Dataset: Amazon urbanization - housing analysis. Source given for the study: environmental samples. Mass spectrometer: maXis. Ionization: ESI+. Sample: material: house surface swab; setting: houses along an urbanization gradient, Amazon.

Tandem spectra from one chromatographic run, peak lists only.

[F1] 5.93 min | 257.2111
STRONG [30-100%]: [93.0689 95.0854 97.1006 109.1007 119.0850 121.1020 123.1159 147.1190 193.1956 203.1805 211.2045 221.1915 222.1924 239.2016 257.2137]
MEDIUM [5-30%]: [81.0736 83.0866 97.0754 108.0875 109.0683 110.1038 111.1188 129.0579 137.1330 141.1246 149.1312 150.1394 155.1053 157.1198 179.1429 181.1533 191.1781 194.2008 204.1919 221.1146 221.1635]

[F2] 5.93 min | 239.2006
STRONG [30-100%]: [81.0682 89.0586 95.0869 97.0991 98.1045 99.0777 109.1006 111.1141 127.0735 133.0966 136.0926 137.1325 139.1126 141.0915 143.1106 155.1177 159.0820 172.1015 178.1212 179.1801 181.0905 193.1967 203.1810 204.1237 211.2038 221.1891 226.0985 239.2045]
MEDIUM [5-30%]: [110.1038 111.0780 123.0838 149.1326 157.0475 163.1472 165.0853 177.1607]

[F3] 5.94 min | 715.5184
STRONG [30-100%]: [117.0912 125.0962 167.0709 175.1328 184.0749 199.1692 227.1295 233.1763 349.2592 680.4477 713.4142]
MEDIUM [5-30%]: [97.1011 99.0823 143.1059 159.1422 163.1142 221.1240 225.1489 245.1396 257.1295 295.1972 333.1971 369.2237 421.2535 437.2231 499.2694 519.3350 521.3364 555.5566 667.2419 677.4040 681.3688 681.4216 695.4270 699.4071 713.3713]

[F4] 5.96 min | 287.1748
STRONG [30-100%]: [87.0438 95.0819 105.0324 122.0911 173.0960 204.1001 242.1388 252.2119 268.1766 269.2096]
MEDIUM [5-30%]: [83.0492 85.0650 105.0726 106.0354 110.1016 114.0646 121.0980 131.0882 149.0961 159.1121 176.1236 177.1617 193.1497 195.1719 209.1561 209.1935 215.1791 221.0422 227.1309 229.0705 229.1613 233.0625 233.1505 239.2076 253.2137 285.2872]

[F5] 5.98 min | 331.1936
STRONG [30-100%]: [113.0964 133.1023 151.0965 167.1453 171.0800 171.1009 171.1399 183.1052 196.1284 212.1164 213.0555 213.1261 213.1497 239.2335 251.0829 255.2336 271.2063 274.1674 301.6758 313.1798 314.1892 315.1986 329.2730 331.1949]
MEDIUM [5-30%]: [111.1136 129.0973 149.0573 165.0903 179.1002 187.1135 206.0882 207.0596 220.2183 237.2204 257.1644 269.2064]

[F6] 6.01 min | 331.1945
STRONG [30-100%]: [83.0854 97.1009 101.0613 106.0837 107.0668 111.1199 113.9097 123.1080 135.0694 137.1326 147.0882 161.1351 163.1598 169.0889 176.1117 177.1633 181.0571 189.1232 198.1970 213.1833 216.1075 232.0772 239.2399 251.1743 255.2334 259.1640 269.1607 294.2295 296.2274 311.1620 312.3312 313.1803 313.2716 315.1960 329.2273 331.1922]

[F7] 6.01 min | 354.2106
STRONG [30-100%]: [91.0550 123.0801 313.1823 331.1944]
MEDIUM [5-30%]: [105.0685 107.0844 109.1088 111.0403 119.0828 133.0828 137.1382 141.0891 151.1153 153.0915 160.0136 167.1093 184.1073 185.1067 195.0553 204.0044 226.1074 245.2267 249.2247 289.1636 294.1681 301.1754 314.1904 317.3044 318.1336 319.2516 333.2030 335.2032 335.2783 337.2790 338.1213 338.2785]

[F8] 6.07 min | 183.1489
STRONG [30-100%]: [156.1387 183.1497]
MEDIUM [5-30%]: [85.0632 96.0419 97.9647 99.0816 105.0342 106.0356 107.0873 111.0821 113.0625 121.0433 123.0440 133.0736 141.9618 143.9571 154.9443 155.1943 156.0723 157.1371 158.1055 165.0520 165.0880 167.1453 169.9222]

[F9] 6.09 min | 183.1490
STRONG [30-100%]: [156.1374 183.1480]
MEDIUM [5-30%]: [81.0682 93.0689 97.0637 105.0288 116.9663 122.1021 123.0419 123.0794 127.1083 129.0545 137.0941 141.9595 142.0804 155.1036 157.1397 159.9709 165.0496 165.1236 167.1017 168.0823 172.0932]

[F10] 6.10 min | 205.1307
STRONG [30-100%]: [130.0818 205.1313]
MEDIUM [5-30%]: [101.0604 121.0827 121.1002 122.0692 137.8749 144.1113 152.0577 177.1184 178.1210 184.0831 188.1158 194.2039]

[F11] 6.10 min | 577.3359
STRONG [30-100%]: [575.3185 577.3367]
MEDIUM [5-30%]: [113.0986 127.1128 135.0880 143.1059 163.1472 187.0784 212.1599 245.1412 253.0873 256.0658 263.1317 267.1572 275.1229 276.1292 277.1432 278.1783 281.2472 291.1982 323.1745 335.1835 361.2037 365.2198 369.2233 379.2613 395.3267 417.2539 419.2054 429.2783 539.3494 557.3362 561.3789 575.3369 575.3759 575.4177]

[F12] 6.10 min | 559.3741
STRONG [30-100%]: [233.0715 373.2099 539.3259 557.3517 559.3800]
MEDIUM [5-30%]: [81.0700 109.1027 125.0974 134.0939 147.1158 183.0972 193.1231 195.1380 209.1200 213.1144 227.1283 243.1516 245.1361 254.1036 291.1959 307.1921 335.1852 353.2431 358.2137 380.2026 398.2392 399.2022 415.2299 419.2479 445.2661 487.3434 522.3526 539.2750 541.3367 541.5095 556.8413]

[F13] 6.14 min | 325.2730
STRONG [30-100%]: [167.0837 177.0683 195.0792 223.0755 251.0702 279.1012 307.2623 325.2699]
MEDIUM [5-30%]: [85.0339 95.0858 98.9827 108.0895 121.1002 123.0838 123.1152 137.0950 142.1324 149.1326 171.1295 174.2173 175.0974 205.1674 207.1398 209.1533 233.0605 234.0652 244.2160 252.0744 253.0726 267.2594 280.1064 285.2814 289.2569 306.1396 308.2651 309.2436]

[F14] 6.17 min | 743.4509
STRONG [30-100%]: [171.1012 227.1285 239.1290 245.1396 399.2390 415.2311 416.2476 537.3296 707.4340 708.4373 725.4793 741.3235 741.4160 741.4338 741.4511]
MEDIUM [5-30%]: [125.0962 152.0675 157.1031 173.8370 175.1474 216.1835 287.1985 342.6989 391.2951 398.2510 438.2671 447.2610 457.2778 509.3247 519.3318 569.3297 570.3401 607.3522 709.4344 726.4504 727.3920]

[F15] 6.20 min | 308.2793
STRONG [30-100%]: [291.2531]
MEDIUM [5-30%]: [89.0586 91.0546 105.0705 107.0874 121.0630 121.1024 127.1486 133.0844 139.0352 141.1317 147.1195 149.1335 151.0959 155.1078 157.0201 165.0929 177.1342 193.1221 194.1263 197.0790 203.1818 205.0108 206.1710 209.1590 224.1566 248.1493 265.1644 271.2031 273.2236 278.1418 283.1621 289.2144 292.1156 301.1099 306.2092]

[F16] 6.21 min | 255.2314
STRONG [30-100%]: [85.1011 95.0847 121.1002 123.1197 125.0932 153.1243 155.1448 167.1444 172.0954 219.2102 237.2191 239.1966 255.2280]
MEDIUM [5-30%]: [83.0854 87.0435 89.0773 98.1064 99.0479 109.1046 110.1058 111.0773 113.1302 125.1296 135.1136 143.1085 171.1383 175.1158 177.1669 185.1570 193.1926 209.1963 213.0468 220.2065 227.2238 237.1831 245.1675]

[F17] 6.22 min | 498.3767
STRONG [30-100%]: [184.0737 236.1483 496.3409 498.3776]
MEDIUM [5-30%]: [97.0684 99.0420 101.0244 104.1062 125.0953 139.1148 141.0962 143.1064 151.1128 151.1495 153.0914 169.1250 170.1167 174.1044 185.1364 187.1550 191.1038 201.1183 209.1387 237.1555 265.1121 271.2259 304.1600 307.1513 308.2266 339.2114 369.2273 387.2432 393.2952 461.2938 480.3734 482.3833]

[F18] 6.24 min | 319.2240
STRONG [30-100%]: [319.2246]
MEDIUM [5-30%]: [83.0872 89.0604 106.0816 154.0744 163.1140 165.0673 166.0751 168.0743 172.0956 179.1480 183.1212 197.1012 201.1662 203.1391 213.1308 227.0559 229.0764 229.1155 230.2122 233.1595 241.1899 243.2133 249.0676 253.1985 253.2642 254.2047 255.1756 263.1089 264.0998 288.1872 301.2120 302.2111 303.1726 317.1802 317.2263]

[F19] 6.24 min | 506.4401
STRONG [30-100%]: [268.2988 506.4386]
MEDIUM [5-30%]: [95.0470 99.0420 119.0871 127.1111 135.1178 153.0898 161.0941 163.1191 166.1084 166.1674 184.0791 193.1634 195.1440 209.1351 221.1988 227.1697 241.1035 256.0910 269.3002 276.1591 293.2071 311.2600 335.2430 341.1914 347.2625 359.1320 369.2337 379.6713 393.7289 487.3463 489.2825 489.3119 503.2943 504.3363]

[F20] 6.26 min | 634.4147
STRONG [30-100%]: [154.0850 454.3521 472.3601]
MEDIUM [5-30%]: [95.0567 96.0828 124.0785 136.0746 142.0865 143.0922 155.0873 161.1194 169.1948 171.1055 172.0996 177.1209 184.0721 223.1386 249.1053 327.1911 349.2065 395.7473 405.2238 424.3387 431.2779 436.3384 437.3427 455.3545 456.3612 473.3665 616.4030 617.3575 617.4022 619.3382 631.3367 632.4291 634.4061]

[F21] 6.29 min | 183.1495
STRONG [30-100%]: [156.1400 183.1496]
MEDIUM [5-30%]: [86.0617 94.0727 95.0509 97.9692 98.9768 105.0344 109.1005 117.9811 123.0433 133.0553 137.0940 139.9885 157.0450 157.1439 160.9606 165.0896 165.1644 166.0932 167.1402]

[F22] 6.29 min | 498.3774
STRONG [30-100%]: [236.1506 313.2131 498.3764]
MEDIUM [5-30%]: [87.0457 101.0604 101.0944 104.1053 109.1022 113.0968 127.1127 137.1056 142.1301 143.1035 153.1339 163.1076 166.0932 173.1326 181.0477 227.1267 237.1577 241.2426 259.2440 273.1414 279.1926 289.1940 314.2169 328.1720 332.2795 337.2701 355.2547 445.1736 459.3319 462.3150 480.2854 481.3685 496.3359]

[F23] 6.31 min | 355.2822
STRONG [30-100%]: [95.0854 96.0907 99.0792 109.1014 111.0612 121.1002 123.0838 133.1126 149.1374 155.1498 168.1389 182.1202 183.1240 185.0715 196.1396 196.1786 199.0795 200.1282 206.1224 212.1801 217.1198 224.1297 225.0922 225.1488 231.1544 242.1420 245.2255 245.2703 246.2364 266.1717 272.1566 291.2628 293.2039 332.3158 353.3015 355.2784]

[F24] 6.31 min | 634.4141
STRONG [30-100%]: [154.0864 284.3287 454.3540]
MEDIUM [5-30%]: [119.0915 133.1024 135.0810 142.0848 155.1013 172.1000 183.2128 184.0714 185.0849 187.1517 205.0877 213.1629 217.1491 239.1444 273.1545 275.1493 286.3497 289.1921 306.2440 314.2169 368.2043 391.2596 414.2176 424.3410 455.3520 472.3624 473.3510 597.3936 615.3738 616.4001 617.4113 619.3996 632.4357]

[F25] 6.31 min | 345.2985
STRONG [30-100%]: [91.0546 95.0490 97.1008 99.0796 109.0984 121.1014 127.1486 133.0994 135.1156 137.0614 151.1055 165.1619 170.1089 172.0958 183.1375 185.0256 185.1716 190.0978 202.1544 203.1761 207.2256 227.0710 239.1720 240.2359 267.1586 272.1304 273.2531 310.2773 326.2121 326.2684 327.1897 327.2526 328.2008 329.2013 343.1996 343.6859]

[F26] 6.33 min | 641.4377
STRONG [30-100%]: [137.1325 173.0958 184.0730 197.1321 435.3284 605.4141 606.4186 623.4315 624.4318 639.4114 641.4359]
MEDIUM [5-30%]: [95.0859 97.0989 107.0922 153.0940 163.1548 186.1007 197.0977 200.1188 201.1607 240.1939 245.1489 265.1949 267.1716 275.1658 307.1971 331.1716 433.3134 451.3222 465.7711 469.2981 563.3716 621.3704 621.4072 625.4378 639.3387]

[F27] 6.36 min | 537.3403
STRONG [30-100%]: [537.3386]
MEDIUM [5-30%]: [109.1037 125.0972 153.1063 177.1258 193.1208 195.1386 249.1808 261.1586 267.1587 275.2013 297.2407 307.2578 498.3033 517.3121 519.3264 520.3154 521.3499 534.3369 535.3375]
WEAK [0-5%]: [127.1051 147.1026 179.1827 207.1456 223.1591 233.1021 241.1655 267.1847 281.2438 302.1768 323.3246 334.0504 429.2967 500.3671 522.3854 523.2719]

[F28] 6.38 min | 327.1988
STRONG [30-100%]: [85.1011 91.0552 125.0990 159.0142 159.0669 171.0134 293.2106 309.2489 325.2010 327.1955]
MEDIUM [5-30%]: [81.0664 107.0853 112.9569 137.1312 139.1136 145.1009 147.0423 157.0673 166.1264 169.1172 171.1080 181.0824 183.1024 199.0416 199.0795 201.1634 209.1877 211.1706 245.0803 251.2340 253.1947 279.2269 283.2691 306.1499 311.2916 325.1608]

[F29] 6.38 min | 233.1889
STRONG [30-100%]: [172.0959 233.1910]
MEDIUM [5-30%]: [87.0440 88.0763 111.0779 112.0964 127.0544 129.0589 147.0447 163.1191 173.1027 175.1237 177.1235 187.0592 190.1032 190.1690 200.1299 203.1392 216.7830 217.1573 218.1580]
WEAK [0-5%]: [191.0445 191.1105]

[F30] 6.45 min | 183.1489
STRONG [30-100%]: [156.1380 183.1506]
MEDIUM [5-30%]: [95.0509 95.0877 105.0288 123.0782 125.0590 126.9626 137.0963 141.9554 147.0833 147.1171 151.1129 155.1102 156.1121 156.1692 157.0225 157.1398 165.0918 165.1261 167.1042]

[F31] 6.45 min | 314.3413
STRONG [30-100%]: [296.3318 314.3421]
MEDIUM [5-30%]: [85.0650 109.0964 124.9901 133.0989 135.1133 139.1125 157.0873 179.1108 183.1724 189.0986 189.1588 196.1841 213.1671 219.2066 223.0685 233.1505 236.2143 247.2075 251.2341 253.1945 255.2043 255.2343 263.2432 267.2333 270.2479 272.2550 274.2432 275.2977 277.2162 294.9972 295.1714 295.2249 297.3365 299.2601]

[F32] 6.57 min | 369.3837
STRONG [30-100%]: [324.3264 369.3837]
MEDIUM [5-30%]: [175.1105 325.3250 327.2020 353.2528 353.3040]
WEAK [0-5%]: [91.0583 97.0675 97.0989 107.0482 109.1006 119.0871 127.0758 135.1248 166.1700 171.1042 175.1474 185.0265 263.2315 263.2541 265.0150 267.1228 272.1139 283.2629 285.0136 295.1918 308.2650 317.2780 333.2695 336.3032 347.2145 352.1514 354.1651 367.2080 367.2816]

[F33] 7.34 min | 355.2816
STRONG [30-100%]: [355.2819]
WEAK [0-5%]: [87.0476 89.0586 95.0839 99.0658 100.0747 109.0279 111.1136 121.0696 124.0872 132.0825 135.1134 137.1033 177.0866 177.1660 189.1752 201.1241 201.1551 203.1110 211.1505 215.1763 226.1015 231.1363 237.1472 245.1770 253.2170 279.2204 293.2789 300.1551 313.2856 321.2439 331.0776 331.3010 336.2086 339.3471 353.1783]

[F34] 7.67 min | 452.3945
STRONG [30-100%]: [133.0859 413.3785 435.3691]
MEDIUM [5-30%]: [85.1011 89.0602 95.0851 103.0778 113.1297 127.1448 149.1011 149.1316 175.1092 177.1127 191.1292 195.1213 199.1217 201.1608 205.1590 213.1669 221.1331 235.1503 239.1484 241.2533 253.1653 268.2191 272.2748 286.2133 293.3012 316.2906 329.3004 348.2231 395.3690 414.3823 436.3719 437.3784 452.3941]

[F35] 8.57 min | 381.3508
STRONG [30-100%]: [381.3516]
MEDIUM [5-30%]: [81.0716 95.0859 105.0686 107.0878 123.1167 125.0991 133.1016 139.1478 144.9334 145.1020 146.1062 147.1252 148.1176 158.0857 165.1606 166.1702 173.1342 175.1464 180.1821 183.1241 185.1339 187.1529 188.1376 189.1644 199.1430 204.1834 233.2316 251.1839 262.2715 283.2426 325.2831 363.3018 379.0136 379.2342 379.3195]

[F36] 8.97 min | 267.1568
STRONG [30-100%]: [267.1561]
MEDIUM [5-30%]: [95.0838 172.0971 173.0986 186.1112 250.1597]
WEAK [0-5%]: [95.0489 101.0617 119.0849 131.0904 133.0805 149.0985 149.1325 152.0797 169.0707 170.0493 171.0956 187.1133 194.0786 210.1088 213.1658 216.9704 221.1161 223.0744 225.1399 248.1242 249.1373 250.0821 251.1269 265.1367]

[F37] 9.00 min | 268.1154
STRONG [30-100%]: [172.0951 186.1113 268.1167]
MEDIUM [5-30%]: [87.0408 88.0464 101.0595 109.0984 126.0993 127.0746 137.1288 151.0346 166.1136 173.0959 177.1261 183.0970 187.1137 194.0818 205.1958 208.0893 209.1186 212.1163 225.1129 228.1326 232.1467 233.2263 249.1466 251.1899 251.2119 252.1960 266.1780]
WEAK [0-5%]: [187.0211 195.0801 233.0745 266.2104]

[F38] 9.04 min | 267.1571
STRONG [30-100%]: [186.1140 267.1569]
MEDIUM [5-30%]: [98.9886 101.0575 172.0971 179.1135 187.1137 249.1498]
WEAK [0-5%]: [87.0439 109.0632 109.1047 113.0626 129.0590 139.1102 141.0655 155.0459 157.0873 159.1121 173.1009 183.7918 188.1021 193.7663 194.0792 194.1041 200.9493 207.1455 221.1605 223.0745 223.1190 231.1378 241.1438 250.1482 253.1758]

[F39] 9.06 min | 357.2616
STRONG [30-100%]: [357.2626]
MEDIUM [5-30%]: [355.2821]
WEAK [0-5%]: [97.1028 144.1065 149.0986 150.8369 153.1309 171.0931 172.0931 177.1263 184.8823 185.1906 205.1589 215.1588 267.9391 289.1468 289.1805 291.1515 311.2217 314.1817 315.2221 316.1723 321.3045 322.3173 337.3030 338.3396 339.2263 339.3325 341.1403 341.2321 355.3784 355.4084]

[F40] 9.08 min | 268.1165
STRONG [30-100%]: [172.0947 186.1120 249.1466 268.1169]
MEDIUM [5-30%]: [87.0439 95.0878 100.1154 101.0582 108.0834 159.0972 173.0997 187.1165 194.0794 196.1315 200.1330 208.0938 209.0845 209.1161 217.1230 225.0715 226.1077 227.1402 228.1090 228.1450 233.0719 239.2399 250.1453 253.1634 265.0606 266.1493]
